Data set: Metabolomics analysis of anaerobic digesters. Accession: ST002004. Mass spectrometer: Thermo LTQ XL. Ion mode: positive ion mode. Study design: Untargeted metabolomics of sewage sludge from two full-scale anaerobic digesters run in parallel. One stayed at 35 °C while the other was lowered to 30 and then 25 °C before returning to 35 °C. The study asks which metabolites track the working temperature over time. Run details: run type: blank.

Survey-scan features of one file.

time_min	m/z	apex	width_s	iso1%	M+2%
10.98	327.071	1.8e4	16	-	-
10.98	195.918	1.0e4	19	-	-
11.00	218.974	2.6e4	23	-	-
11.00	185.021	1.2e4	30	-	-
11.00	235.944	1.1e4	8	-	-
11.00	201.020	8.5e3	11	-	-
11.01	60.044	2.6e5	26	-	-
11.01	98.975	5.7e4	4	-	-
11.01	200.027	3.4e4	19	-	-
11.01	192.052	2.6e4	12	-	-
11.01	81.988	1.4e4	6	-	-
11.01	241.999	9.0e3	8	-	-
11.02	310.092	4.0e4	27	-	-
11.02	338.967	2.9e4	25	-	-
11.02	183.548	2.0e4	12	-	-
11.02	288.203	1.4e4	7	-	-
11.02	268.089	1.3e4	4	-	-
11.02	184.062	1.1e4	6	-	-
11.02	328.064	1.1e4	6	-	-
11.02	163.133	9.8e3	12	-	-
11.04	286.138	2.2e4	12	-	-
11.04	279.159	1.7e4	62	-	-
11.04	242.030	1.6e4	29	-	-
11.04	139.990	9.7e3	6	-	-
11.05	164.106	5.1e4	4	-	-
11.05	324.047	1.4e4	7	-	-
11.05	450.220	1.1e4	5	-	-
11.05	160.992	1.1e4	11	-	-
11.05	200.004	1.0e4	4	-	-
11.07	286.107	8.5e4	17	-	-
11.07	200.018	3.5e4	11	-	-
11.07	140.004	2.4e4	8	-	-
11.08	98.975	5.8e4	4	-	-
11.08	270.100	1.7e4	32	-	-
11.08	174.042	1.1e4	6	-	-
11.10	326.067	1.2e5	22	-	-
11.10	287.121	2.4e4	9	-	-
11.10	77.004	1.3e4	17	-	-
11.10	278.955	1.1e4	11	-	-
11.10	242.527	9.4e3	10	-	-
11.11	286.123	7.2e4	11	-	-
11.11	141.113	1.4e4	5	-	-
11.13	287.109	1.7e4	9	-	-
11.13	200.014	1.6e4	7	-	-
11.13	223.010	8.8e3	9	-	-
11.14	289.121	8.3e3	6	-	-
11.14	406.202	8.2e3	5	-	-
11.16	268.083	1.3e4	16	-	-
11.16	109.978	9.5e3	7	-	-
11.17	286.108	1.2e5	4	-	-
11.17	286.120	1.1e5	23	-	-
11.17	324.075	5.2e4	11	-	-
11.17	98.975	5.1e4	5	-	-
11.17	200.019	4.6e4	10	-	-
11.17	200.027	4.2e4	25	-	-
11.17	185.046	2.8e4	15	-	-
11.17	324.078	2.3e4	4	-	-
11.17	595.198	1.6e4	11	-	-
11.17	183.548	1.6e4	20	-	-
11.17	98.965	1.4e4	5	-	-
11.17	290.106	1.4e4	47	-	-
11.17	139.999	1.4e4	12	-	-
11.17	349.500	1.3e4	13	-	-
11.17	159.015	1.0e4	13	-	-
11.19	324.061	1.5e5	181	-	-
11.19	268.099	5.1e4	6	-	-
11.19	527.193	1.6e4	10	-	-
11.19	211.507	1.4e4	8	-	-
11.19	184.062	1.3e4	11	-	-
11.20	208.558	1.9e4	42	-	-
11.20	199.180	1.4e4	11	-	-
11.20	431.205	1.1e4	13	-	-
11.23	289.112	4.2e4	4	-	-
11.23	324.044	1.7e4	5	-	-
11.23	256.949	1.5e4	19	-	-
11.23	354.072	1.3e4	7	-	-
11.23	201.020	1.1e4	11	-	-
11.25	165.109	1.9e5	14	-	-
11.25	158.985	2.5e4	13	-	-
11.25	448.141	2.4e4	23	-	-
11.25	217.049	2.4e4	21	-	-
11.25	211.518	2.1e4	14	-	-
11.25	196.902	1.6e4	18	-	-
11.25	422.036	1.3e4	10	-	-
11.25	185.021	1.2e4	24	-	-
11.25	194.777	1.1e4	101	-	-
11.26	98.975	7.2e4	5	-	-
11.26	146.094	2.7e4	21	-	-
11.26	242.030	1.8e4	19	-	-
11.26	346.079	1.6e4	33	-	-
11.26	193.143	1.3e4	21	-	-
11.26	260.957	1.1e4	12	-	-
11.26	104.107	1.1e4	31	-	-
11.27	268.097	1.4e5	19	-	-
11.27	99.091	3.8e4	11	-	-
11.27	317.989	1.7e4	28	-	-
11.27	286.081	1.5e4	7	-	-
11.27	60.063	1.1e4	12	-	-
11.27	101.071	1.1e4	40	-	-
11.27	260.197	9.3e3	11	-	-
11.29	268.103	2.2e5	170	10	-
11.29	166.114	1.7e4	23	-	-
11.29	174.042	1.5e4	10	-	-
11.30	88.075	2.6e5	51	-	-
11.30	305.589	3.4e4	9	-	-
11.30	176.996	1.1e4	9	-	-
11.30	257.942	1.1e4	5	-	-
11.32	286.091	2.2e4	33	-	-
11.32	268.092	1.7e4	11	-	-
11.32	325.060	1.0e4	12	-	-
11.32	196.004	1.0e4	23	-	-
11.33	200.014	1.3e4	12	-	-
11.33	195.918	9.4e3	12	-	-
11.35	324.080	1.5e4	6	-	-
11.35	555.204	1.3e4	11	-	-
11.35	193.142	1.2e4	22	-	-
11.35	571.220	1.1e4	23	-	-
11.35	196.904	1.1e4	26	-	-
11.36	383.098	1.3e4	20	-	-
11.38	98.975	5.7e4	10	-	-
11.38	286.141	1.9e4	4	-	-
11.38	286.084	1.6e4	11	-	-
11.38	164.120	1.2e4	6	-	-
11.39	183.548	1.2e4	11	-	-
11.41	99.091	3.9e4	4	-	-
11.41	74.097	1.6e4	6	-	-
11.42	60.044	2.6e5	13	-	-
11.42	326.067	1.3e5	31	-	-
11.42	202.019	2.6e4	7	-	-
11.42	306.085	2.5e4	33	-	-
11.42	286.044	2.3e4	39	-	-
11.42	286.183	2.0e4	34	-	-
11.42	233.539	1.2e4	8	-	-
11.42	59.061	1.2e4	11	-	-
11.42	194.117	8.9e3	10	-	-
11.42	278.955	8.2e3	11	-	-
11.44	286.107	1.0e5	9	18	-
11.44	269.101	2.7e4	10	-	-
11.44	81.520	2.1e4	4	-	-
11.44	270.093	2.1e4	6	-	-
11.44	386.078	1.6e4	12	-	-
11.44	200.014	1.4e4	6	-	-
11.44	197.956	1.3e4	11	-	-
11.44	527.193	9.5e3	9	-	-
11.45	270.100	2.2e4	18	-	-
11.45	100.112	1.0e4	13	-	-
11.45	450.221	8.5e3	7	-	-
11.45	199.982	8.3e3	5	-	-
11.47	553.209	5.5e4	115	-	-
11.47	286.125	4.6e4	21	-	-
11.47	114.091	2.4e4	34	-	-
11.47	164.140	1.2e4	23	-	-
11.47	159.015	1.0e4	4	-	-
11.48	286.136	2.8e4	11	-	-
11.48	164.100	1.7e4	9	-	-
11.48	232.031	1.4e4	5	-	-
11.48	165.107	1.4e4	5	-	-
11.48	185.048	1.4e4	17	-	-
11.48	324.042	1.4e4	11	-	-
11.48	326.056	1.2e4	4	-	-
11.48	200.042	1.2e4	15	-	-
11.48	218.974	1.1e4	9	-	-
11.48	391.284	9.9e3	11	-	-
11.50	98.975	5.0e4	9	-	-
11.50	422.004	9.7e3	10	-	-
11.51	165.109	1.7e5	5	-	-
11.51	447.640	3.8e4	26	-	-
11.51	240.987	1.9e4	47	-	-
11.51	183.549	1.9e4	13	-	-
11.52	286.137	2.4e4	8	-	-
11.52	146.094	2.3e4	21	-	-
11.52	164.120	1.4e4	4	-	-
11.52	555.205	1.2e4	12	-	-
11.52	201.020	9.4e3	4	-	-
11.54	256.953	1.3e4	37	-	-
11.57	185.059	9.6e3	12	-	-
11.58	269.101	2.5e4	5	-	-
11.58	166.052	9.2e3	11	-	-
11.60	165.107	1.7e4	11	-	-
11.60	422.037	1.7e4	26	-	-
11.60	256.947	1.4e4	27	-	-
11.60	162.534	1.4e4	23	-	-
11.60	174.041	1.4e4	16	-	-
11.61	200.019	3.1e4	19	-	-
11.61	81.520	2.6e4	4	-	-
11.61	286.081	1.3e4	7	-	-
11.64	200.028	2.9e4	16	-	-
11.64	289.109	2.4e4	9	-	-
11.64	268.092	1.6e4	14	-	-
11.64	554.210	1.6e4	48	-	-
11.66	288.117	7.3e4	13	14	-
11.66	98.975	5.7e4	18	-	-
11.66	199.180	1.4e4	25	-	-
11.66	208.557	1.2e4	6	-	-
11.66	149.023	9.2e3	5	-	-
11.67	165.109	1.9e5	13	-	-
11.67	270.094	1.8e4	12	-	-
11.67	609.677	1.5e4	29	-	-
11.67	326.057	1.0e4	5	-	-
11.67	291.964	9.4e3	11	-	-
11.69	609.176	2.1e5	86	16	-
11.69	305.087	1.8e5	89	-	-
11.69	364.091	6.6e4	105	-	-
11.69	158.986	3.0e4	12	-	-
11.69	158.988	2.0e4	7	-	-
11.69	369.507	1.8e4	15	-	-
11.69	612.177	1.8e4	11	-	-
11.69	328.064	1.6e4	13	-	-
11.69	590.194	1.5e4	25	-	-
11.69	278.955	1.4e4	8	-	-
11.69	194.772	1.4e4	59	-	-
11.69	222.005	1.4e4	11	-	-
11.69	162.989	1.2e4	18	-	-
11.70	431.206	1.3e4	28	-	-
11.70	353.907	1.2e4	18	-	-
11.70	138.938	1.0e4	24	-	-
11.72	553.210	4.1e4	7	-	-
11.72	200.019	3.3e4	23	-	-
11.72	81.987	2.8e4	16	-	-
11.72	286.254	2.3e4	199	-	-
11.72	286.137	2.2e4	19	-	-
11.72	385.085	2.2e4	25	-	-
11.72	158.984	2.0e4	24	-	-
11.72	140.004	1.9e4	11	-	-
11.72	183.548	1.7e4	17	-	-
11.72	167.048	1.2e4	11	-	-
11.72	159.970	1.2e4	12	-	-
11.72	158.981	1.0e4	11	-	-
11.72	235.944	9.6e3	5	-	-
11.73	88.075	2.7e5	15	-	-
11.73	610.177	4.0e4	21	-	-
11.73	200.014	2.0e4	23	-	-
11.73	324.050	1.5e4	12	-	-
11.73	224.128	1.2e4	10	-	-
11.73	339.484	1.1e4	5	-	-
11.75	286.107	9.7e4	23	-	-
11.75	305.589	5.0e4	11	-	-
11.75	197.955	1.4e4	6	-	-
11.76	326.067	1.7e5	18	-	-
11.76	346.080	1.5e4	14	-	-
11.76	208.557	1.4e4	22	-	-
11.76	191.022	8.8e3	7	-	-
11.77	164.106	6.0e4	6	-	-
11.77	99.091	4.1e4	7	-	-
11.77	324.083	1.3e4	10	-	-
11.79	123.092	5.3e4	5	-	-
11.79	286.127	5.0e4	33	-	-
11.79	309.099	2.7e4	8	-	-
11.79	139.991	1.5e4	25	-	-
11.79	320.523	1.4e4	22	-	-
11.79	211.003	1.1e4	22	-	-
11.79	98.965	1.0e4	24	-	-
11.80	327.070	2.3e4	18	-	-
11.80	554.211	1.6e4	8	-	-
11.80	257.942	1.2e4	12	-	-
11.82	286.120	1.1e5	56	-	-
11.82	164.106	5.6e4	7	-	-
11.82	200.027	4.1e4	47	-	-
11.82	200.042	1.4e4	18	-	-
11.82	229.997	1.0e4	13	-	-
11.82	211.005	1.0e4	8	-	-
11.82	195.918	9.7e3	6	-	-
11.83	60.044	3.1e5	18	-	-
11.83	268.097	8.1e4	6	-	-
11.83	286.089	1.9e4	28	-	-
11.83	448.640	1.2e4	6	-	-
11.85	288.120	3.5e4	10	-	-
11.85	256.950	1.7e4	16	-	-
11.86	290.500	2.6e4	22	-	-
11.86	294.929	2.0e4	40	-	-
11.86	422.004	1.7e4	19	-	-
11.86	196.901	1.6e4	24	-	-
11.86	278.955	1.3e4	12	-	-
11.86	316.960	1.0e4	20	-	-
11.88	611.172	4.1e4	48	-	-
11.88	269.100	2.0e4	10	-	-
11.88	242.030	2.0e4	25	-	-
11.88	527.193	1.1e4	29	-	-
11.89	286.131	4.5e4	11	-	-
11.89	290.106	1.1e4	19	-	-
11.89	174.040	9.3e3	6	-	-
11.89	185.021	8.8e3	7	-	-
11.91	185.048	2.1e4	7	-	-
11.91	270.099	1.6e4	28	-	-
11.91	60.063	1.1e4	4	-	-
11.91	232.031	9.4e3	10	-	-
11.91	358.961	9.2e3	15	-	-
11.92	136.940	6.7e4	63	-	-
11.92	354.059	3.6e4	5	-	-
11.92	305.588	2.4e4	18	-	-
11.92	298.994	1.6e4	23	-	-
11.92	260.957	1.5e4	16	-	-
11.92	218.974	1.4e4	6	-	-
11.92	228.975	1.3e4	9	-	-
11.92	211.509	1.3e4	17	-	-
11.92	195.122	1.1e4	8	-	-
11.92	184.062	1.1e4	7	-	-
11.94	164.106	5.0e4	13	-	-
11.94	289.113	4.2e4	69	-	-
11.94	211.505	4.2e4	30	-	-
11.94	166.114	1.4e4	11	-	-
11.94	353.907	1.3e4	11	-	-
11.94	571.219	1.3e4	17	-	-
11.94	109.978	1.3e4	9	-	-
11.94	369.507	9.4e3	4	-	-
11.95	286.134	1.9e4	11	-	-
11.97	553.210	3.5e4	9	-	-
11.97	268.092	1.8e4	9	-	-
11.97	286.138	1.7e4	17	-	-
11.97	211.003	1.0e4	11	-	-
11.98	326.067	1.5e5	20	-	-
11.98	288.117	6.8e4	26	-	-
11.98	64.015	5.2e4	13	-	-
11.98	328.064	9.3e3	6	-	-
12.00	98.975	5.2e4	11	-	-
12.00	324.079	2.2e4	14	-	-
12.00	219.037	1.5e4	13	-	-
12.00	324.083	1.5e4	5	-	-
12.00	149.023	1.1e4	8	-	-
12.01	60.044	3.1e5	11	-	-
12.01	164.106	6.2e4	4	-	-
12.01	200.018	3.0e4	13	-	-
12.01	195.918	1.2e4	14	-	-
12.01	59.061	8.9e3	5	-	-
12.02	242.030	1.4e4	5	-	-
12.02	235.944	9.1e3	6	-	-
12.05	162.989	1.3e4	13	-	-
12.05	338.963	1.3e4	24	-	-
12.05	159.015	1.2e4	9	-	-
12.07	242.030	2.2e4	12	-	-
12.07	286.136	1.8e4	11	-	-
12.08	286.108	7.6e4	8	-	-
12.08	164.106	5.5e4	7	-	-
12.08	256.973	4.1e4	11	-	-
12.08	610.179	3.2e4	14	-	-
12.08	402.047	2.8e4	64	-	-
12.08	386.078	2.2e4	9	-	-
12.08	236.945	1.7e4	33	-	-
12.08	422.037	1.7e4	47	-	-
12.08	324.045	1.6e4	19	-	-
12.08	257.968	1.5e4	26	-	-
12.08	554.213	1.4e4	16	-	-
12.08	218.996	1.3e4	11	-	-
12.08	196.905	9.2e3	15	-	-
12.10	98.975	5.1e4	11	-	-
12.10	555.207	1.1e4	6	-	-
12.11	60.044	3.4e5	15	-	-
12.11	286.141	1.4e4	7	-	-
12.11	257.942	1.3e4	7	-	-
12.11	403.056	9.2e3	7	-	-
12.13	610.182	2.8e4	8	-	-
12.13	317.989	1.8e4	16	-	-
12.13	279.159	1.5e4	12	-	-
12.13	200.042	1.3e4	11	-	-
12.13	240.999	1.2e4	9	-	-
12.14	326.067	1.3e5	35	-	-
12.14	222.152	1.8e4	23	-	-
12.14	256.952	1.4e4	19	-	-
12.14	260.196	9.9e3	8	-	-
12.16	286.106	9.1e4	22	-	-
12.16	449.216	6.8e4	80	23	-
12.16	269.102	3.6e4	8	-	-
12.16	269.106	2.4e4	13	-	-
12.16	174.042	1.7e4	36	-	-
12.16	98.965	1.3e4	9	-	-
12.16	171.539	9.8e3	11	-	-
12.16	100.112	9.6e3	10	-	-
12.17	294.895	1.9e4	44	-	-
12.17	383.098	1.4e4	50	-	-
12.17	159.970	1.2e4	11	-	-
12.19	305.589	2.3e4	12	-	-
12.19	158.985	2.3e4	16	-	-
12.19	196.902	1.5e4	31	-	-
12.19	571.219	9.2e3	11	-	-
12.20	268.097	1.0e5	11	-	-
12.20	158.987	2.4e4	8	-	-
12.20	81.988	2.3e4	12	-	-
12.20	143.994	2.1e4	26	-	-
12.20	185.021	1.6e4	21	-	-
12.20	139.999	1.4e4	19	-	-
12.22	165.109	2.2e5	26	-	-
12.22	286.044	2.1e4	35	-	-
12.22	183.548	1.9e4	4	-	-
12.22	101.071	1.2e4	16	-	-
12.23	353.908	1.5e4	10	-	-
12.24	232.019	2.5e4	16	-	-
12.24	268.082	1.9e4	12	-	-
12.24	185.059	1.5e4	5	-	-
12.24	448.638	1.3e4	10	-	-
12.24	164.122	1.3e4	8	-	-
12.26	286.126	4.2e4	28	-	-
12.26	346.079	1.4e4	29	-	-
12.26	200.042	1.1e4	7	-	-
12.26	77.004	9.4e3	6	-	-
12.27	286.106	9.5e4	21	-	-
12.27	164.106	8.6e4	18	-	-
12.27	164.112	8.3e4	15	-	-
12.27	288.117	6.6e4	26	-	-
12.27	200.018	4.0e4	25	-	-
12.27	166.113	1.9e4	16	-	-
